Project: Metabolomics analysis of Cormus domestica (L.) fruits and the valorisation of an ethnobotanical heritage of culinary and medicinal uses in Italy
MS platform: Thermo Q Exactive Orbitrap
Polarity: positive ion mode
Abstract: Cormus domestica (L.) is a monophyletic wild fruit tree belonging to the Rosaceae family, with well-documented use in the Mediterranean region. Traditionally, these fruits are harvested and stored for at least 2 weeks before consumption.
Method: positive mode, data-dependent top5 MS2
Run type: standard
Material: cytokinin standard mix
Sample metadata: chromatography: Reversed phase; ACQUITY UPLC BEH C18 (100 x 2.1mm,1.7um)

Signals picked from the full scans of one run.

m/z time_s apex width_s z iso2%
229.1798 522 3.4e5 8 - -
126.9894 522 1.7e5 21 - -
381.1306 522 1.6e5 6 - -
149.0181 522 3.4e5 55 - -
172.1695 523 1.2e6 4 - -
149.0232 523 6.5e5 18 - -
305.1721 523 4.8e5 8 - -
194.1513 523 4.8e5 3 - -
285.1672 523 1.9e5 30 - -
424.8966 523 1.6e5 7 - -
165.0756 524 1.2e6 401 - -
273.1096 524 1.0e6 3 - -
181.0498 524 2.2e5 19 - -
128.0422 524 1.9e5 32 - -
153.0520 525 2.0e5 54 - -
249.1569 525 1.8e5 6 - -
83.0490 525 1.7e5 8 - -
195.1381 525 1.7e5 9 - -
236.1674 525 1.7e5 7 - -
143.0358 525 1.6e5 6 - -
329.2297 526 6.8e5 5 - -
115.0387 526 3.3e5 12 - -
406.3525 526 2.3e5 4 - -
283.1884 526 2.1e5 10 - -
157.9778 526 1.6e5 8 - -
323.1616 527 4.2e5 4 - -
239.2003 527 1.4e5 6 - -
197.1535 527 7.6e5 5 - -
309.1674 527 2.3e5 7 - -
183.0263 527 1.8e5 14 - -
136.0756 527 1.7e5 3 - -
341.1931 527 1.7e5 6 - -
233.1511 529 6.8e5 5 - -
211.1693 529 6.4e5 12 - -
285.2900 529 3.2e5 3 - -
152.0083 529 2.5e5 21 - -
227.1635 529 2.1e5 20 - -
272.9442 529 1.8e5 15 - -
130.0498 529 1.7e5 28 - -
102.0549 529 1.6e5 18 - -
